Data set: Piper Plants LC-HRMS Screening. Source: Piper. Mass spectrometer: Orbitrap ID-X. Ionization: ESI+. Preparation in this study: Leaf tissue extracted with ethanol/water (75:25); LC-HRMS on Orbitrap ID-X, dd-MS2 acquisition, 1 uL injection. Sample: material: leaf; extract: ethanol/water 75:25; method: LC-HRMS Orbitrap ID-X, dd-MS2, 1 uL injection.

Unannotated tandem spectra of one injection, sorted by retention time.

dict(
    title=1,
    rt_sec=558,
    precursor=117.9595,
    ions=[(58.0649, 100), (59.0728, 65), (95.0489, 4), (76.9327, 2)]
)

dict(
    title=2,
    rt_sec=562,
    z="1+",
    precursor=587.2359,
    ions=[(312.1208, 100), (298.1053, 95), (557.2243, 11), (430.1254, 8), (444.1424, 7), (297.0977, 3), (472.1346, 3), (587.2375, 2), (283.0807, 2), (312.0777, 2), (377.1836, 1), (238.0250, 1)]
)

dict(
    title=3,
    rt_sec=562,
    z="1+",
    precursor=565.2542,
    ions=[(112.0761, 100), (314.1416, 14), (300.1255, 11), (98.0604, 10), (205.0509, 9), (179.0352, 8), (276.1255, 7), (379.0846, 7), (165.0558, 7), (328.1202, 6), (229.0515, 5), (353.1049, 5), (84.0811, 4), (257.0464, 4)]
)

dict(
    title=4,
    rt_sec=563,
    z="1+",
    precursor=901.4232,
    ions=[(276.1235, 100), (205.0497, 53), (98.0600, 39), (235.0605, 14), (306.1338, 13), (480.1641, 9), (573.1382, 7), (551.2394, 5), (409.0906, 4), (601.1343, 4), (298.1064, 3), (557.1437, 3), (543.1274, 3), (165.0547, 3)]
)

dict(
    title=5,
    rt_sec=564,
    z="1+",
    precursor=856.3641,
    ions=[(276.1237, 100), (205.0496, 99), (98.0598, 94), (277.1267, 50), (235.0606, 37), (574.1432, 36), (206.0528, 22), (573.1400, 17), (306.1350, 16), (236.0643, 13), (602.1393, 13), (99.0631, 12), (179.0340, 12), (543.1256, 12)]
)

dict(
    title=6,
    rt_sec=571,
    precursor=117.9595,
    ions=[(58.0649, 100), (59.0727, 62), (76.9327, 2), (95.0488, 2), (59.9300, 1), (94.9432, 1)]
)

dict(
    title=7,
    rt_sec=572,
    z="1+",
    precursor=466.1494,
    ions=[(205.0495, 100), (276.1235, 13), (190.0259, 11), (191.0337, 10), (72.0805, 6), (98.0599, 5), (262.1086, 4), (175.0393, 4), (205.0262, 1), (254.3135, 1), (116.9716, 1), (163.0387, 1)]
)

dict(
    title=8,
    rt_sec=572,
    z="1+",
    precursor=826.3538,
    ions=[(276.1233, 100), (98.0600, 98), (205.0497, 78), (527.1318, 20), (165.0549, 20), (234.1130, 12), (626.1993, 9), (511.1364, 7), (458.1584, 5), (379.0809, 5), (452.1698, 5), (450.1573, 4), (190.0267, 4), (555.1262, 4)]
)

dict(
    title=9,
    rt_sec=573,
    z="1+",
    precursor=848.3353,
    ions=[(298.1047, 100), (543.2094, 31), (573.2205, 13), (848.3331, 11), (430.1278, 6), (472.1299, 6), (474.1481, 5), (204.9149, 3), (298.0692, 2), (101.0996, 2)]
)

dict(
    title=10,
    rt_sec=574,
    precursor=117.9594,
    ions=[(58.0650, 100), (59.0728, 64), (76.9328, 3), (95.0490, 2), (59.9301, 1), (94.9434, 1)]
)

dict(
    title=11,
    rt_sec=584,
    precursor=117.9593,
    ions=[(58.0653, 100), (59.0732, 65), (76.9333, 4), (59.9304, 2), (95.0496, 2), (94.9437, 1)]
)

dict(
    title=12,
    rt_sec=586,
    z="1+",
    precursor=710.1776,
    ions=[(258.1168, 100), (244.1007, 82), (152.0727, 12), (166.0887, 12), (589.1689, 6), (153.0758, 6), (701.1985, 5), (425.4894, 4), (603.1422, 4)]
)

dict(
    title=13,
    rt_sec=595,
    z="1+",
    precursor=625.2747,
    ions=[(152.0703, 100), (166.0861, 76), (324.1561, 15), (110.0235, 6)]
)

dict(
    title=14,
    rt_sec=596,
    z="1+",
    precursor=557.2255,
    ions=[(298.1060, 100), (312.1220, 24), (282.1112, 18), (557.2286, 17), (268.0951, 12), (283.0826, 12), (276.1240, 5), (297.0972, 5), (411.7236, 4), (469.2114, 3), (226.8524, 3), (205.0509, 3), (127.0883, 3), (87.8884, 3)]
)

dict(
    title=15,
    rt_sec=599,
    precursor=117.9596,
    ions=[(58.0649, 100), (59.0727, 62), (76.9327, 2), (95.0489, 1)]
)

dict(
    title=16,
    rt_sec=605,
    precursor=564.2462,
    ions=[(244.0966, 100), (258.1122, 100), (205.0494, 87), (276.1229, 52), (290.1388, 34), (98.0598, 5), (190.0259, 5), (112.0754, 5), (175.0387, 4), (166.0861, 3), (352.0940, 3), (152.0705, 2), (293.0809, 2), (300.1233, 2)]
)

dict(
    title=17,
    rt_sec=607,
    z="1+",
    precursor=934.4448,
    ions=[(587.2346, 100), (298.1048, 48), (312.1204, 45), (370.1978, 10), (259.1412, 8), (297.0974, 6), (283.0818, 5), (312.1629, 2), (605.2388, 2), (571.6768, 1)]
)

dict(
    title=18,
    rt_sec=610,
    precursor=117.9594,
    ions=[(58.0653, 100), (59.0731, 63), (95.0495, 4), (76.9332, 3), (59.9305, 2), (77.0388, 1), (94.9439, 1)]
)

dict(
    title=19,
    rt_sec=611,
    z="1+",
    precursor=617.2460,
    ions=[(328.1149, 100), (312.1203, 82), (313.0916, 29), (617.2466, 22), (215.0312, 16), (297.0969, 14), (298.1052, 10), (342.1308, 9), (259.1414, 9), (121.0494, 7), (327.1070, 4), (283.0806, 3), (135.0651, 3), (313.1314, 3)]
)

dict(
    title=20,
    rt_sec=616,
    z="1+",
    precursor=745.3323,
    ions=[(276.1277, 100), (205.0527, 63), (140.1089, 57), (98.0612, 40), (152.0729, 33), (166.0890, 27), (237.1633, 20), (195.0044, 11), (165.0567, 9), (661.9090, 8), (341.1058, 7), (180.8489, 7), (639.9990, 6), (200.9676, 5)]
)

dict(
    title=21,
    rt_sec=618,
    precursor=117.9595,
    ions=[(58.0650, 100), (59.0728, 64), (76.9327, 3), (95.0489, 2), (59.9300, 1)]
)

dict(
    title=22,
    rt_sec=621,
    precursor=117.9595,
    ions=[(58.0649, 100), (59.0728, 63), (76.9327, 3), (95.0490, 2), (94.9435, 1)]
)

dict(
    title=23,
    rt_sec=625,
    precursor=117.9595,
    ions=[(58.0649, 100), (59.0728, 64), (76.9328, 2), (95.0490, 1)]
)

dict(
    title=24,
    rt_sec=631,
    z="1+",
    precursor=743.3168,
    ions=[(194.0967, 100), (559.1691, 45), (365.0707, 16), (351.0926, 15), (419.1419, 14), (112.0763, 14), (335.0570, 13), (529.1514, 13), (544.1437, 12), (405.1277, 9), (307.0619, 7), (98.0607, 7), (458.2970, 7), (205.0501, 6)]
)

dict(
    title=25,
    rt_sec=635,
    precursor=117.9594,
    ions=[(58.0649, 100), (59.0728, 63), (95.0489, 4), (76.9328, 2)]
)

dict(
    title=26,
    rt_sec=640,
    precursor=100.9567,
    ions=[(59.0602, 100), (60.0442, 35), (58.0286, 8), (59.0321, 5)]
)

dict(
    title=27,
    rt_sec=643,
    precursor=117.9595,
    ions=[(58.0649, 100), (59.0728, 61), (95.0489, 2), (76.9328, 2), (94.9432, 1)]
)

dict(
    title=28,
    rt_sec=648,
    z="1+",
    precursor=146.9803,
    ions=[(64.9270, 100), (105.9536, 13), (123.9643, 7), (79.0540, 6), (91.0541, 4), (83.0682, 3), (132.0678, 2), (77.0383, 2), (101.0787, 2), (78.9968, 2), (106.0650, 2), (124.0149, 2), (95.0493, 1)]
)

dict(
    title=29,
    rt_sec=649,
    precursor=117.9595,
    ions=[(58.0649, 100), (59.0728, 63), (95.0489, 2), (76.9327, 2), (59.9300, 1), (94.9435, 1)]
)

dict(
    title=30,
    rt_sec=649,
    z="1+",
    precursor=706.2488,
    ions=[(165.0571, 100), (247.0645, 57), (318.1385, 18), (410.1038, 9), (217.0518, 8), (195.0676, 7), (399.1104, 6), (177.0563, 6), (388.1206, 6), (368.0946, 4), (295.2325, 4), (499.9616, 4), (143.0665, 4), (216.1416, 4)]
)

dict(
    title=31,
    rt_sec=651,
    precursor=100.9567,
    ions=[(59.0606, 100), (60.0446, 31), (59.0321, 4), (58.0288, 3)]
)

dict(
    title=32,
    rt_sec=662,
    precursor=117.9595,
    ions=[(58.0653, 100), (59.0731, 60), (95.0495, 3), (76.9332, 2)]
)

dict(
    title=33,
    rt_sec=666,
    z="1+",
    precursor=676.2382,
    ions=[(165.0547, 100), (247.0603, 51), (318.1337, 26), (205.0498, 20), (276.1236, 18), (369.0963, 13), (217.0500, 9), (235.0606, 6), (177.0547, 6), (98.0600, 5), (189.0548, 3), (380.0892, 3), (215.0345, 3), (290.1401, 2)]
)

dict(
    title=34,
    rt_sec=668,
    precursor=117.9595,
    ions=[(58.0649, 100), (59.0728, 64), (76.9327, 2), (95.0489, 2), (70.0649, 1)]
)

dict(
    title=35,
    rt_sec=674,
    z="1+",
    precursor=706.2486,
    ions=[(165.0571, 100), (247.0641, 56), (318.1385, 25), (217.0530, 12), (195.0678, 11), (399.1151, 10), (235.0635, 9), (177.0577, 9), (98.0611, 6), (410.1061, 6), (189.0573, 5), (290.1423, 4), (368.0914, 4), (219.0675, 3)]
)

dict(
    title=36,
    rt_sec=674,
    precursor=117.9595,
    ions=[(58.0649, 100), (59.0727, 62), (95.0488, 3), (76.9327, 2), (94.9433, 1), (59.9300, 1)]
)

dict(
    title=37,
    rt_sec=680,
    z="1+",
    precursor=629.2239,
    ions=[(541.2097, 100), (569.2042, 90), (441.1941, 15), (468.1802, 14), (496.1708, 14), (513.2108, 10), (469.1870, 9), (467.1757, 8), (601.2250, 6), (573.2347, 6), (500.2136, 6), (399.1267, 6), (390.0751, 5), (439.9182, 5)]
)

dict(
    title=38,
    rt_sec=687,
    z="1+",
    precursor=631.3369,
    ions=[(262.1823, 100), (234.1876, 69), (98.0605, 51), (276.1252, 27), (333.2561, 15), (191.1079, 15), (205.0519, 14), (262.2089, 7), (165.0551, 7), (163.1126, 7), (356.2235, 6), (145.1018, 6), (253.1356, 5), (443.6748, 4)]
)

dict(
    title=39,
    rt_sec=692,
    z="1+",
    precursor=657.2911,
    ions=[(533.2234, 100), (579.2646, 99), (607.2604, 88), (253.1355, 60), (561.2172, 37), (505.2273, 20), (446.1758, 18), (321.0892, 15), (339.1363, 12), (400.1690, 12), (241.1349, 10), (367.1296, 9), (535.2404, 9), (98.0607, 8)]
)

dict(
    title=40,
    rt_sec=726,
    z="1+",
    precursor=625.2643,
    ions=[(592.2664, 100), (460.2262, 86), (532.2459, 35), (505.2231, 30), (533.2206, 16), (445.2008, 13), (459.2184, 11), (419.2240, 9), (591.2645, 9), (593.2424, 8), (565.2459, 7), (584.6902, 5), (577.2444, 4), (564.2787, 4)]
)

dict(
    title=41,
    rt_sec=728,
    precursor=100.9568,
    ions=[(59.0602, 100), (60.0442, 27), (58.0287, 4), (66.0989, 2)]
)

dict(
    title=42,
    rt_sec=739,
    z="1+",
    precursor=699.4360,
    ions=[(356.2301, 100), (344.2297, 63), (135.0469, 27), (98.0620, 16), (84.0824, 13), (234.1906, 11), (98.0984, 7), (356.1753, 6), (86.0980, 6), (344.1783, 4), (356.1527, 4), (285.1562, 3), (161.0629, 2), (98.0540, 2)]
)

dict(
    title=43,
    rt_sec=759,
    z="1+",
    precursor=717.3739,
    ions=[(98.0612, 100), (195.0679, 41), (409.0988, 16), (235.0633, 11), (480.1732, 10), (276.1280, 9), (616.3022, 9), (248.1315, 9), (517.2329, 8), (382.2434, 7), (306.1372, 7), (264.1255, 7), (95.0862, 6), (180.0432, 6)]
)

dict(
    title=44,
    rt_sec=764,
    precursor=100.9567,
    ions=[(59.0602, 100), (60.0442, 27), (59.9300, 3), (59.0319, 2)]
)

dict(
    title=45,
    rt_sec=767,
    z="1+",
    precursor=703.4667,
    ions=[(358.2456, 100), (346.2455, 34), (555.2733, 29), (497.2670, 22), (584.2750, 20), (424.2347, 14), (135.0470, 14), (493.2322, 10), (98.0616, 10), (429.2162, 10), (524.2549, 9), (625.2767, 9), (553.2170, 8), (489.2341, 7)]
)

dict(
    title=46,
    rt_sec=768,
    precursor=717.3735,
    ions=[(98.0613, 100), (359.2469, 76), (360.2497, 43), (358.2435, 41), (235.0645, 40), (306.1390, 31), (195.0683, 29), (276.1281, 22), (248.1325, 19), (247.1244, 15), (135.0458, 12), (136.0489, 9), (246.1151, 9), (616.3007, 8)]
)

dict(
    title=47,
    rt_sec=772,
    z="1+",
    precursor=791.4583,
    ions=[(434.2294, 100), (298.1049, 37), (380.2192, 11), (283.0819, 2), (419.2077, 2)]
)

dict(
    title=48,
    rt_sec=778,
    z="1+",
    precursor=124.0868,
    ions=[(124.0875, 100), (83.0606, 18), (96.0447, 7), (115.9336, 4)]
)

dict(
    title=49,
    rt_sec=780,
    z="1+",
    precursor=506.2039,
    ions=[(216.0164, 100), (323.1390, 79), (242.0684, 66), (228.0528, 66), (254.0684, 52), (198.0055, 37), (430.1888, 30), (188.0214, 23), (235.0260, 21), (249.0417, 18), (325.1548, 17), (256.0840, 17), (458.1829, 17), (244.0478, 17)]
)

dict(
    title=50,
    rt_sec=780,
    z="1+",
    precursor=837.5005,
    ions=[(426.2613, 100), (434.2295, 40), (298.1052, 12), (419.2057, 2), (313.1781, 2), (283.0819, 1)]
)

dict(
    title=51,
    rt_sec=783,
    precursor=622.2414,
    ions=[(517.2238, 100), (489.1935, 38), (535.2344, 33), (563.2286, 16), (516.2168, 10), (434.2104, 9), (490.2014, 8), (506.2299, 5), (549.2089, 5), (488.2217, 5), (545.2220, 4), (498.7416, 4), (448.6525, 4), (385.4548, 4)]
)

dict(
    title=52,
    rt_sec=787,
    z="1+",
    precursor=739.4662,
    ions=[(370.2438, 100), (86.0976, 24), (135.0460, 22), (98.0977, 16), (112.0773, 14), (248.2056, 14), (250.9639, 5), (361.6704, 5), (342.9633, 4)]
)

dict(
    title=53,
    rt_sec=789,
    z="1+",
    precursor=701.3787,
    ions=[(276.1278, 100), (205.0528, 81), (290.1436, 62), (112.0771, 33), (98.0612, 29), (165.0573, 20), (379.0871, 12), (177.0567, 11), (95.0863, 8), (81.0706, 8), (248.1308, 7), (260.1296, 7), (84.0816, 6), (575.5082, 6)]
)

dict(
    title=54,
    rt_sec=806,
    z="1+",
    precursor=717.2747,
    ions=[(585.2445, 100), (586.2469, 95), (540.2036, 72), (643.2505, 48), (528.1674, 43), (658.2677, 42), (527.1658, 33), (629.2324, 32), (539.2007, 30), (630.2789, 28), (557.2463, 23), (483.1752, 13), (529.2166, 9), (456.1846, 8)]
)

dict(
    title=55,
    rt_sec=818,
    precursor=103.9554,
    ions=[(62.9287, 100), (60.0805, 44), (58.0648, 36), (60.9575, 13)]
)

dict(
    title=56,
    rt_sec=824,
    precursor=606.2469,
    ions=[(547.2347, 100), (473.1978, 56), (533.2191, 13), (474.2062, 12), (606.2480, 11), (546.2245, 10), (475.2138, 7), (441.1685, 5), (563.2301, 5), (445.2027, 4), (505.2227, 4), (531.2040, 4), (591.2249, 4), (454.1772, 4)]
)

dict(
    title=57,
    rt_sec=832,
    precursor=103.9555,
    ions=[(62.9288, 100), (60.0805, 54), (58.0650, 37), (60.9572, 8)]
)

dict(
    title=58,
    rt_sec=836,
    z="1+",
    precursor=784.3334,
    ions=[(575.2649, 100), (184.0728, 31), (635.2861, 18), (603.2603, 6), (529.2183, 6), (285.2398, 5), (515.2065, 5), (487.2191, 4), (497.4807, 4), (712.6563, 4), (254.1368, 3), (239.2388, 3), (172.8854, 3), (104.0020, 2)]
)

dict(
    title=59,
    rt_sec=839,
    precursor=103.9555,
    ions=[(62.9288, 100), (60.0806, 58), (58.0650, 37), (60.9575, 6)]
)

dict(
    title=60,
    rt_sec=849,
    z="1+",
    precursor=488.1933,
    ions=[(230.0485, 100), (249.0217, 63), (226.0537, 53), (212.0378, 41), (169.0318, 33), (214.0533, 31), (216.0328, 27), (291.0687, 23), (237.0219, 22), (240.0437, 22), (305.0844, 22), (244.0643, 20), (170.0271, 19), (263.0373, 18)]
)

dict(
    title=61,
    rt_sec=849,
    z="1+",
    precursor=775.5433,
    ions=[(388.2750, 100), (389.2779, 71), (387.2723, 68), (386.2685, 23), (390.2803, 21), (135.0437, 6), (85.0838, 4), (317.2028, 4), (316.1982, 4), (175.2044, 3), (238.8714, 2), (177.0931, 2)]
)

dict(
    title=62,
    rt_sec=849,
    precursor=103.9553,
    ions=[(62.9292, 100), (58.0653, 37), (60.0810, 31), (86.1055, 5)]
)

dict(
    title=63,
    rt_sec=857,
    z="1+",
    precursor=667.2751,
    ions=[(580.2684, 100), (579.2309, 45), (517.2236, 33), (507.2398, 29), (561.2144, 25), (607.2569, 19), (551.2419, 18), (565.2471, 14), (535.2350, 10), (578.2156, 10), (593.2423, 7), (621.2403, 7), (508.2447, 6), (442.1768, 6)]
)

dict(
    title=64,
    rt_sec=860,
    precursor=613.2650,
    ions=[(571.2594, 100), (527.2700, 31), (570.2520, 28), (569.2803, 16), (440.2242, 15), (512.2472, 13), (483.2429, 11), (425.1998, 9), (484.2505, 8), (424.2272, 7), (496.2540, 6), (495.2434, 5), (439.2221, 5), (141.1706, 4)]
)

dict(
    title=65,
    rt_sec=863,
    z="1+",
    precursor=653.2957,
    ions=[(620.2938, 100), (547.2327, 54), (460.2246, 53), (560.2740, 25), (607.2545, 16), (533.2544, 13), (575.2563, 10), (519.2341, 8), (454.1772, 6), (561.2483, 6), (534.2488, 5), (459.2169, 5), (501.2319, 4), (474.2025, 4)]
)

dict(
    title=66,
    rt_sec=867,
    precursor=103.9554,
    ions=[(62.9288, 100), (60.0806, 53), (58.0650, 33), (63.0100, 6)]
)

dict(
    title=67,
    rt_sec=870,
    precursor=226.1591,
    ions=[(117.9795, 100), (98.9610, 96), (99.9689, 83), (116.9716, 69), (114.9560, 29), (115.9638, 29), (139.9877, 16), (226.1590, 15), (57.9346, 13), (75.9451, 13), (84.9454, 11), (126.9672, 11), (58.9424, 9), (140.9953, 7)]
)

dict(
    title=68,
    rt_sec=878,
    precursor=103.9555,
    ions=[(62.9288, 100), (60.0805, 53), (58.0649, 29), (89.0137, 4)]
)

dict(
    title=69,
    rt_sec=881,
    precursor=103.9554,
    ions=[(62.9292, 100), (60.0809, 58), (58.0653, 35)]
)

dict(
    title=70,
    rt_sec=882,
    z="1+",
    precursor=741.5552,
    ions=[(412.2915, 100), (98.0612, 37), (342.2840, 27), (400.2918, 22), (135.0461, 21), (552.5151, 15), (95.0865, 15), (330.2852, 12), (112.0770, 11), (84.0816, 8), (175.0782, 7), (86.0974, 6), (638.3740, 5), (508.4497, 5)]
)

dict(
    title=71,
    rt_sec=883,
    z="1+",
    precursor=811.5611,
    ions=[(413.2878, 100), (412.2846, 90), (400.2846, 64), (401.2878, 62), (135.0434, 36), (290.2478, 12), (98.0594, 11), (291.2513, 8), (112.0751, 7), (136.0470, 6), (341.2111, 5), (342.2139, 5), (175.0748, 4), (98.0958, 4)]
)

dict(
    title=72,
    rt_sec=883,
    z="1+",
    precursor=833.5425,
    ions=[(435.2691, 100), (434.2659, 92), (422.2662, 50), (423.2692, 44), (422.3317, 2), (89.0594, 1)]
)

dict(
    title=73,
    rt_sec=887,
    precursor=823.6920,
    ions=[(423.2693, 100), (424.2724, 57), (422.2662, 56), (400.2843, 4)]
)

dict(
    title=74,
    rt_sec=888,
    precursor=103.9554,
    ions=[(62.9292, 100), (60.0809, 47), (58.0653, 24)]
)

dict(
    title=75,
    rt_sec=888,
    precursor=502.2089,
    ions=[(298.1046, 100), (242.0683, 35), (247.0260, 27), (238.0736, 20), (283.0818, 17), (303.0881, 12), (224.0576, 12), (289.0723, 11), (252.0630, 11), (228.0527, 10), (235.0265, 9), (167.0359, 8), (252.0889, 8), (256.0844, 8)]
)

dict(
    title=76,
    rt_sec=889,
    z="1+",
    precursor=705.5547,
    ions=[(400.2910, 100), (306.2840, 29), (86.0973, 18), (98.0976, 13), (135.0457, 7), (315.2006, 5), (400.2272, 3), (98.0612, 3), (400.1996, 2), (84.0815, 1), (112.0770, 1)]
)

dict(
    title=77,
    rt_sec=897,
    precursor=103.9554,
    ions=[(62.9288, 100), (60.0806, 46), (58.0649, 26)]
)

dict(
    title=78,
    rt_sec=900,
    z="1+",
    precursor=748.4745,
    ions=[(277.1848, 100), (137.0617, 53), (231.1783, 24), (249.1891, 22), (313.2792, 18), (589.4557, 14), (203.1825, 10), (320.2265, 10), (111.0455, 9), (95.0868, 8), (351.2224, 7), (221.1935, 5), (295.1961, 5), (109.1026, 4)]
)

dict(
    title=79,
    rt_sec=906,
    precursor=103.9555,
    ions=[(62.9293, 100), (60.0809, 69), (58.0654, 32), (56.0496, 7)]
)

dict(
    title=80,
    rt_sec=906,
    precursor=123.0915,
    ions=[(123.0914, 100), (82.0648, 29), (81.0695, 6), (55.0540, 6), (80.0573, 5), (67.0415, 5), (79.0539, 5), (108.0680, 4), (67.0539, 4), (80.0491, 3), (53.0384, 2), (65.0384, 2), (108.0762, 2), (107.0682, 1)]
)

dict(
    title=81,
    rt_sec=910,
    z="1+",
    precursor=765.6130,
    ions=[(334.3095, 100), (414.2998, 35), (352.3201, 35), (98.0596, 15), (135.0436, 4), (140.1065, 2), (84.0803, 1), (154.1222, 1), (436.2745, 1)]
)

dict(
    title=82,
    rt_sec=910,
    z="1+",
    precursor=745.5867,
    ions=[(414.3075, 100), (98.0613, 18), (332.3002, 16), (135.0462, 6), (84.0817, 5), (95.0863, 4), (195.0050, 4), (154.1243, 2), (319.9917, 2), (292.2704, 2), (451.4156, 2)]
)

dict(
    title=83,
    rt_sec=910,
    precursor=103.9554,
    ions=[(62.9288, 100), (60.0806, 59), (58.0649, 34), (56.0491, 6)]
)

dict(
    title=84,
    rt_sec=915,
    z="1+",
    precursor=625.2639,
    ions=[(519.2390, 100), (535.2346, 98), (593.2399, 59), (547.2347, 58), (549.2501, 48), (565.2449, 26), (477.2284, 26), (420.2314, 20), (575.2280, 18), (521.2277, 18), (475.2146, 15), (533.2213, 15), (607.2548, 15), (505.2225, 14)]
)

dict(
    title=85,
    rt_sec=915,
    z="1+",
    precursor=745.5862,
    ions=[(414.3073, 100), (332.3002, 40), (84.0818, 13), (98.0612, 8), (135.0459, 6), (343.2323, 4), (414.2383, 3), (414.2091, 3), (95.0863, 1), (137.0609, 1)]
)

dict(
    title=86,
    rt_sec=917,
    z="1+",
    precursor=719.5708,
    ions=[(414.3078, 100), (306.2847, 20), (84.0818, 13), (135.0460, 6), (343.2329, 5), (98.0613, 4), (414.2387, 4), (414.2088, 3)]
)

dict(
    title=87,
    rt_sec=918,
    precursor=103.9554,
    ions=[(62.9288, 100), (60.0805, 72), (58.0649, 38), (56.0494, 6)]
)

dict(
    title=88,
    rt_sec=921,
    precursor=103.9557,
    ions=[(60.0806, 100), (62.9288, 93), (58.0649, 39), (101.9440, 5)]
)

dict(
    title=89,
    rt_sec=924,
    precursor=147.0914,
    ions=[(64.9270, 100), (105.9536, 13), (147.0917, 11), (123.9642, 6), (79.0540, 3)]
)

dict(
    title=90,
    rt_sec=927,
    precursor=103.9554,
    ions=[(62.9288, 100), (60.0806, 73), (58.0649, 38)]
)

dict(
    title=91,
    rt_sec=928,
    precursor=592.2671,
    ions=[(533.2537, 100), (459.2169, 95), (592.2668, 27), (460.2244, 24), (519.2387, 19), (492.2515, 10), (532.2447, 9), (461.2329, 7), (491.2434, 7), (577.2427, 6), (517.2238, 6), (505.2254, 6), (504.2475, 4), (560.2379, 3)]
)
